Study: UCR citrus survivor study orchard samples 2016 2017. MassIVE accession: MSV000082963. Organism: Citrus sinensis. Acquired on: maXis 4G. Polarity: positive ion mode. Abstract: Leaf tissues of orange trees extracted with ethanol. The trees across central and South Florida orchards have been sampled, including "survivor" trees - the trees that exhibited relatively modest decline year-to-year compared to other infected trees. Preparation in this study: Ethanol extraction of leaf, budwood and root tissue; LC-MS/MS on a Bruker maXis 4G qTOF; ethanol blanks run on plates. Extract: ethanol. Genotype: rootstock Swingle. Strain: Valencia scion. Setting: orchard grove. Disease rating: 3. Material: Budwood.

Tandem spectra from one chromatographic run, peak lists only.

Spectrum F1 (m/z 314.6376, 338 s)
above 20% of base peak: [262.1037; 249.1114; 240.1079; 206.0766]
5-20%: [283.1218; 274.1169; 271.1087; 258.1160; 252.1155; 230.0956; 227.1160; 227.1003; 219.1144; 219.0827; 218.1122; 215.0793; 149.0609]
below 5%: [231.1093; 222.0900; 197.0945; 191.0857; 188.0900]

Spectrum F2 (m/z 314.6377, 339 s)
above 20% of base peak: [261.1646; 257.0784; 249.1133; 240.1080; 229.0812; 228.0897; 219.1076; 215.0747; 215.0357; 206.0800; 149.0597]
5-20%: [313.0439; 303.0695; 300.0942; 299.0951; 291.1426; 288.0619; 283.0012; 282.0977; 277.2213; 274.1125; 262.0946; 259.0927; 258.1190; 251.8010; 245.8932; 231.1053; 222.1673; 222.0907; 218.1140; 214.0732; 206.1131; 205.0675; 196.1277; 157.0576; 135.0441]

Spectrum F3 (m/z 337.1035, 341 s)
above 20% of base peak: [337.1040]
5-20%: [309.9429; 305.9355; 305.1303; 304.0494; 301.1544; 295.2568; 294.9193; 292.1075; 291.2272; 287.0926; 273.8426; 265.8946; 248.1076; 238.8675; 219.1806; 208.0891; 201.1267; 197.0334; 174.0886; 131.0478; 127.1141]
below 5%: [335.1718; 326.9062; 316.1413; 299.0494; 294.1292; 259.0445; 257.0523; 229.0820; 201.1706; 191.0308; 190.0914; 183.1207; 182.0688; 169.0943]

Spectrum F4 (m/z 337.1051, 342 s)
above 20% of base peak: [337.1035]
5-20%: [335.1552; 317.9236; 316.1225; 312.9325; 310.0197; 306.8593; 299.1742; 296.9181; 294.9024; 294.1414; 288.9200; 287.1110; 283.1213; 270.0750; 261.0549; 257.0395; 252.1036; 239.0741; 234.9100; 227.1258; 219.1710; 212.9165; 199.1553; 198.0699; 176.0702; 161.0520; 146.1083]
below 5%: [321.1347; 308.8712; 262.0692; 259.8150; 225.8814; 201.1593; 196.0407; 191.1458]

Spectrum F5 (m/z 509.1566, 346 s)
above 20% of base peak: [299.0878; 281.0779; 251.0684]
5-20%: [506.1551; 410.1223; 401.1172; 282.0799; 269.0762; 259.0895; 252.0724]
below 5%: [272.0707]

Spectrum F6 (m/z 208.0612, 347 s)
above 20% of base peak: [208.0594; 194.0510; 185.0452; 184.9711; 176.0412]
5-20%: [206.0454; 204.0585; 199.0549; 198.0579; 197.0538; 195.0555; 193.9993; 192.7694; 192.0372; 188.0103; 184.0447; 181.0661; 174.9826; 171.0734; 170.0764; 169.1768; 167.0022; 166.9607; 162.0491; 156.0533; 155.0637; 154.0701; 146.0340; 131.0817; 128.9511; 125.9925; 125.9787]

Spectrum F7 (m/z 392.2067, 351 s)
above 20% of base peak: [392.2081; 347.1440; 245.0833; 203.0661]
5-20%: [375.0872; 369.0495; 354.0647; 343.8930; 340.1091; 331.0489; 319.1622; 319.0559; 316.9516; 311.1895; 305.0555; 303.0460; 300.0039; 290.1334; 275.9556; 269.1335; 268.0810; 266.0689; 257.0600; 230.0829; 227.0638; 226.0566; 213.1296; 205.0455; 198.0919; 191.9533; 187.0392; 181.1029; 175.0410; 149.0090; 135.0391; 134.0620]

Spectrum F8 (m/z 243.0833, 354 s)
above 20% of base peak: [227.0700; 217.0835; 175.0374; 171.0796]
5-20%: [241.0795; 232.7849; 232.0804; 228.0780; 227.9753; 220.0628; 218.0868; 215.0677; 210.0863; 203.0712; 199.0742; 190.8484; 189.0423; 189.0193; 172.0424; 171.0430; 155.0827; 148.0470; 147.0469; 131.9730; 131.0482; 128.0622; 113.9633; 112.9656; 97.9901]
below 5%: [218.9988; 216.0662; 184.0496; 176.0421; 134.0580; 134.0095; 115.0520]

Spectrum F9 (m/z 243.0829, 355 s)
above 20% of base peak: [227.0693; 175.0388]
5-20%: [232.0762; 217.0898; 215.0668; 203.0710; 201.0551; 199.0750; 189.0489; 189.0245; 185.0570; 176.0434; 147.0424; 131.9747; 128.0619; 116.0044; 113.9648; 97.9915]
below 5%: [243.0834; 228.0757; 223.0756; 213.0522; 184.0407; 85.0586]

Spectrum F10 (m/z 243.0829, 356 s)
above 20% of base peak: [228.0709; 227.0676; 189.0563; 175.0392; 147.0455]
5-20%: [234.2242; 233.0561; 229.0697; 217.0790; 215.0714; 213.0547; 211.0659; 203.0748; 203.0236; 190.0537; 188.0762; 187.0385; 176.0444; 173.0555; 173.0112; 171.0771; 171.0404; 161.0963; 160.0496; 155.0888; 154.9869; 143.9950; 143.0445; 134.0586; 131.0480; 116.0057; 115.9915; 113.9633; 111.9691; 97.9900; 85.0625]

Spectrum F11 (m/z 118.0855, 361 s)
above 20% of base peak: [118.0840]
5-20%: [102.0094]

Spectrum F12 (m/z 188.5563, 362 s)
above 20% of base peak: [177.0503; 176.0624; 168.0440; 167.0734; 167.0271; 159.0437; 131.0500; 119.9433; 105.0675]

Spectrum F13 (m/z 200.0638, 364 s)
above 20% of base peak: [186.0549; 177.0500; 168.0452; 159.0393]
5-20%: [191.0585; 189.1070; 189.0546; 185.0470; 182.0731; 177.9729; 177.2008; 176.9757; 176.9368; 176.0393; 175.9695; 168.2153; 168.1714; 168.1104; 165.0681; 160.8899; 157.0625; 156.0262; 152.0609; 148.0247; 145.0632; 140.9544; 135.0671; 116.0603; 115.0517]
below 5%: [182.0539; 173.0560; 169.0385; 166.0716; 126.9529; 117.0685]

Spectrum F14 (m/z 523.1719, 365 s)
above 20% of base peak: [265.0822]
5-20%: [299.0870; 281.0771; 266.0866]

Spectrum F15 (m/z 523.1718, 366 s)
above 20% of base peak: [265.0818]
5-20%: [299.0872; 281.0772; 266.0851]

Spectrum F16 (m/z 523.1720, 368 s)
above 20% of base peak: [265.0821]
5-20%: [299.0875; 281.0767; 266.0866]

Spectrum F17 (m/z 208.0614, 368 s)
above 20% of base peak: [208.0642; 194.0511; 185.0451; 176.0411; 167.0347; 143.9989]
5-20%: [201.0567; 197.0534; 186.0271; 184.9694; 184.0441; 177.0815; 167.0105; 158.9711; 158.0341; 156.9725; 152.0159; 149.0351; 148.0266; 147.0215; 144.0562; 125.9847; 108.9559; 105.0312; 102.9679; 84.9589]
below 5%: [196.0892; 195.0521; 191.0313; 157.0607; 155.0833]

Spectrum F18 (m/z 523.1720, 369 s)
above 20% of base peak: [281.0757; 266.0865; 265.0815]
5-20%: [498.7087; 299.0893; 282.0722; 272.0621; 265.0384]
below 5%: [507.4935; 179.0801]

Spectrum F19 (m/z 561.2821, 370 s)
above 20% of base peak: [304.1910; 303.1907; 243.1717]
5-20%: [483.2258; 473.2646; 457.0617; 449.7049; 447.2006; 441.2325; 438.2143; 420.8223; 397.2021; 380.7870; 359.0686; 356.8131; 350.8693; 349.0920; 332.0804; 304.1605; 287.1337; 282.0839; 281.0774; 261.0617; 259.0924; 251.0238; 249.1376; 212.1099; 200.1615; 199.0929; 160.0842; 124.9911; 119.0801; 105.0713; 100.8719; 82.0304; 81.0307]

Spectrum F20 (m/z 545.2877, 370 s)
above 20% of base peak: [507.4978; 498.4888; 304.1992; 303.1923; 265.0856; 243.1690]
5-20%: [543.2256; 519.0051; 516.5182; 510.2292; 510.0013; 507.4257; 498.9945; 489.0746; 451.9714; 451.4888; 440.1912; 436.3375; 431.6880; 429.0911; 403.9613; 396.1962; 395.7184; 395.4883; 300.0826; 268.1308; 247.9297; 83.0083; 81.0323]
below 5%: [519.5099; 456.1887; 431.9931; 235.1672; 232.9208; 208.9092; 187.1031]

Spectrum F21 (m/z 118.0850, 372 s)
above 20% of base peak: [118.0859]
5-20%: [78.9754]

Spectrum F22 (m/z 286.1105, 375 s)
above 20% of base peak: [286.1072]
5-20%: [271.0817; 270.0704; 243.0989; 242.0796]
below 5%: [273.0834; 272.9362; 272.0980; 267.9474; 267.1841; 266.0739; 266.0336; 264.0769; 262.9596; 257.0641; 253.0640; 248.0387; 244.9101; 243.8107; 241.0742; 234.9455; 234.8870; 229.0872; 228.0693; 220.9336; 216.0948; 201.0521; 197.1120; 193.1683; 193.0570; 189.0813; 189.0590; 187.0226; 174.9617; 168.0787; 141.0543]

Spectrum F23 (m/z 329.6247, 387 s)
above 20% of base peak: [289.1592; 267.1740; 199.0365; 197.1309; 185.0960; 176.0232; 170.0979; 169.0978; 158.0115; 140.0004; 134.9963; 116.9867; 98.9742]
5-20%: [327.0873; 320.1852; 313.1755; 295.1709; 247.0940; 243.0918; 238.0736; 235.1092; 225.0703; 221.1323; 220.1225; 209.1317; 206.1045; 195.1197; 195.0674; 193.1016; 191.0515; 183.1119; 183.0952; 171.1178; 166.0715; 160.1192; 141.9391]

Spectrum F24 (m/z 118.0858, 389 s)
above 20% of base peak: [118.0848]
5-20%: [102.0128]

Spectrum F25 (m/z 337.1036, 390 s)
above 20% of base peak: [337.1042]
5-20%: [326.0482; 322.3964; 319.0057; 312.9301; 308.8968; 299.0297; 294.9185; 291.8930; 283.1104; 281.0908; 276.9023; 262.1036; 216.9990; 213.0518; 202.9452; 134.8840]
below 5%: [330.9441; 322.9133; 318.0023; 316.0616; 313.9246; 293.1255; 293.0324; 289.0621; 279.9237; 274.9799; 266.9585; 265.1260; 235.1660; 225.0014; 221.9706; 217.1182; 203.0182; 162.9181; 86.0681]

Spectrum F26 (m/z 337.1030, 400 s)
above 20% of base peak: [337.1080]
5-20%: [335.2281; 335.1965; 335.1598; 333.0902; 324.6960; 316.9557; 316.9129; 316.7116; 312.9226; 312.8912; 308.9066; 305.0005; 302.2271; 293.1585; 292.3533; 289.9892; 278.9102; 269.0195; 268.9346; 261.1276; 253.1367; 248.9381; 246.1284; 243.8643; 239.1240; 235.1599; 201.0531; 199.1498; 175.1423; 175.0429; 161.1320; 160.9971; 133.0968; 123.1154; 121.0664]

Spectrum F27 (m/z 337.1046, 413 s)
above 20% of base peak: [337.1044]
5-20%: [335.1698; 335.1349; 333.1715; 316.9114; 314.9114; 312.9160; 304.0672; 302.9025; 302.1355; 299.1777; 298.2518; 283.1376; 277.9361; 276.9102; 275.2106; 272.8887; 265.1344; 264.1510; 260.0964; 250.8677; 233.1510; 229.0849; 221.0720; 210.0352; 177.0388; 149.1273]
below 5%: [311.1521; 138.1083]

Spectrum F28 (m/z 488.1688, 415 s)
above 20% of base peak: [488.1724; 273.0598; 272.0541; 244.0595]
5-20%: [471.1757; 459.1605; 368.8858; 310.0699; 189.0532]
below 5%: [470.1536; 470.0086; 446.8670; 443.1998; 428.8476; 389.8432; 362.9126; 358.8118; 356.7190; 348.3585; 333.0108; 306.0581; 302.0182; 274.0627; 273.0209; 271.9353; 265.0811; 248.9815; 245.0697; 245.0470; 245.0042; 232.9422; 217.0668; 214.0705; 201.0417; 199.0657; 175.0378]

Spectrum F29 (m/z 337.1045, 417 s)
above 20% of base peak: [337.1010]
5-20%: [333.0770; 330.9157; 330.3194; 310.1053; 308.8982; 307.0839; 300.0797; 292.1183; 290.8373; 263.1125; 260.0800; 254.1077; 244.0641; 241.0859; 219.1019; 216.9459; 215.1377; 200.0713; 189.0470; 184.9701; 177.0423; 173.0585; 157.0623]
below 5%: [320.9731; 301.9489; 294.9024; 229.0811; 223.0715; 212.9093]

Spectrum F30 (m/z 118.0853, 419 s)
above 20% of base peak: [118.0852]
5-20%: [105.5118]

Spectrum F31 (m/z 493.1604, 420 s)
above 20% of base peak: [493.1650; 265.0820]
5-20%: [491.2403; 474.5253; 470.9832; 453.4219; 451.2363; 446.3166; 445.3612; 443.0343; 440.6519; 436.4699; 382.1192; 350.8606; 349.0633; 272.0557; 267.0978; 266.0914; 265.0155; 257.0800; 251.0619; 189.9658]
below 5%: [483.1013; 465.2028; 452.3429; 446.0168; 430.3649; 422.6647; 414.3421; 379.8571; 327.8861; 306.9038; 292.2046; 265.2097; 220.9320; 157.1511]

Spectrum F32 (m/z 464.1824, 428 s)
above 20% of base peak: [464.1777; 265.0796; 222.0914]
5-20%: [460.0308; 441.4967; 438.1886; 435.0409; 434.8528; 432.0042; 429.4706; 427.0289; 426.5067; 417.0483; 408.8369; 403.3448; 399.4270; 397.8690; 393.9038; 389.8041; 382.1213; 376.8683; 374.9064; 371.8853; 366.9335; 356.8206; 354.1609; 339.8541; 329.8842; 303.0577; 301.8533; 274.8959; 274.0379; 266.0687; 266.0351; 261.1560; 161.0991]

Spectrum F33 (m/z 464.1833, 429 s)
above 20% of base peak: [464.1798; 265.0807]
5-20%: [266.0792; 222.0896]
below 5%: [451.0092; 449.3420; 433.6598; 432.3608; 428.8612; 428.8220; 423.0521; 422.5163; 399.9890; 376.9163; 376.3791; 361.9254; 353.0810; 326.8893; 322.8867; 300.9101; 277.0367; 229.0997; 214.9181]

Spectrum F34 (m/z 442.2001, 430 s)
above 20% of base peak: [320.0947; 200.1054]
5-20%: [421.0168; 419.8202; 418.0379; 399.8976; 398.8526; 395.8395; 391.8412; 389.1718; 379.0155; 350.8707; 349.4005; 340.3909; 339.2191; 331.2327; 326.3638; 309.1494; 267.0351; 202.1074; 201.1060; 201.0616; 199.8759; 199.0354; 158.0583; 156.0406; 145.0339; 142.0770; 132.0439; 120.0412; 91.1017]
below 5%: [409.0807; 322.8904; 313.1346; 153.0163; 131.0672]

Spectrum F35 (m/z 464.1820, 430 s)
above 20% of base peak: [464.1823; 265.0833]
5-20%: [399.3111; 388.8386; 361.1170; 358.4015; 330.8769; 285.9280; 266.0862; 264.8858]
below 5%: [448.7742; 446.8615; 442.8335; 435.4598; 435.2097; 431.0044; 428.8892; 427.4838; 409.8461; 405.8505; 395.4885; 390.8949; 382.8425; 375.0883; 362.8739; 349.1940; 324.1393; 322.0619; 314.8504; 309.9016; 267.0565; 257.0460; 251.0664; 229.0894; 177.0642; 134.0499]

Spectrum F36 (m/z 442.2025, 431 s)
above 20% of base peak: [369.9047; 320.0895; 302.1165; 232.9561; 201.1068; 200.1072]
5-20%: [442.1962; 415.0191; 408.7626; 400.8354; 396.8709; 393.1136; 387.1122; 386.1883; 384.9978; 359.8174; 349.8266; 346.8316; 331.8360; 316.9957; 304.8683; 302.0695; 286.9455; 285.7818; 282.0295; 280.9772; 276.0437; 187.0274; 186.9300; 185.1016; 182.0928; 179.9908; 179.0821; 176.0199; 158.9645; 129.0634]

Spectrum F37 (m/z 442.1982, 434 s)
above 20% of base peak: [200.1055]
5-20%: [442.1948; 430.0226; 421.4763; 417.1188; 406.8582; 405.1203; 401.2041; 399.9200; 394.0084; 385.1169; 373.8987; 360.8643; 360.3891; 338.0612; 335.1838; 332.0706; 326.1896; 313.9115; 312.8790; 304.8906; 299.9029; 260.0873; 245.1161; 213.0823; 210.9924; 189.0611; 172.1089; 171.0679; 167.0728; 158.0581; 155.0799; 133.0865; 130.9963; 121.1014; 119.0839]

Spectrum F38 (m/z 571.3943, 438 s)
above 20% of base peak: [571.4014; 452.3256; 451.3257; 381.2706; 363.2621; 333.2531; 215.1419; 175.1267; 119.0860]
5-20%: [568.4782; 553.4066; 553.3514; 517.0453; 483.3553; 471.3072; 435.3845; 433.3091; 423.3158; 399.3542; 392.1148; 382.2755; 375.8821; 338.0939; 337.2500; 319.0740; 229.1567; 227.1430; 203.1751; 197.1434; 189.1654; 177.0904; 158.1117; 157.1007; 135.1125; 131.0807; 86.0976]

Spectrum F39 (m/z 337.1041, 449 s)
above 20% of base peak: [337.1022]
5-20%: [335.2218; 335.1891; 320.8979; 320.8730; 312.9178; 312.1162; 308.9073; 305.8863; 296.9091; 294.9167; 292.9807; 285.9053; 282.0961; 277.2139; 252.9591; 243.8767; 226.0626; 222.0195; 218.0713; 186.8717; 166.0700; 153.0522; 143.0064]
below 5%: [332.9904; 313.9099; 311.9363; 310.8949; 258.9211; 250.9047]

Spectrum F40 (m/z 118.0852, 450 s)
above 20% of base peak: [118.0848]
5-20%: [95.0287]
